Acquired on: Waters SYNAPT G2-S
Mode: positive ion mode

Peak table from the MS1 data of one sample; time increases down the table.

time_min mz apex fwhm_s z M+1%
1.24 253.116 1.5e3 25 - -
1.24 224.102 1.2e3 16 - -
1.24 269.161 1.0e3 20 - -
1.24 144.992 4.9e2 28 - -
1.24 215.051 3.4e2 20 - -
1.32 260.059 3.5e3 16 - -
1.32 384.187 2.8e3 40 - -
1.32 215.972 3.6e2 23 - -
1.32 266.044 3.4e2 25 - -
1.38 137.061 2.6e3 23 - -
1.38 136.931 2.3e3 40 - -
1.38 357.103 2.1e3 32 1 24
1.38 108.045 1.7e3 20 - -
1.38 300.051 1.6e3 16 - -
1.38 185.042 1.6e3 16 - -
1.38 201.021 1.6e3 12 - -
1.38 346.055 1.5e3 12 - -
1.38 151.061 1.4e3 20 - -
1.38 185.093 1.4e3 16 - -
1.38 273.058 1.3e3 32 - -
1.38 369.043 8.2e2 21 - -
1.38 321.081 6.9e2 28 - -
1.38 247.049 5.9e2 23 - -
1.38 353.043 3.6e2 25 - -
1.45 173.079 3.9e3 15 - -
1.45 110.060 2.9e3 15 - -
1.45 104.071 1.6e3 16 - -
1.45 143.082 1.5e3 12 - -
1.45 143.001 1.1e3 16 - -
1.45 273.094 9.4e2 28 - -
1.45 165.016 5.5e2 28 - -
1.45 219.048 4.8e2 23 - -
1.51 148.039 3.3e3 25 - -
1.51 140.082 2.7e3 12 - -
1.51 250.959 2.4e3 16 - -
1.51 381.017 1.8e3 16 - -
1.51 164.985 1.0e3 20 - -
1.51 206.995 9.8e2 12 - -
1.51 115.039 8.0e2 20 - -
1.51 195.911 6.6e2 20 - -
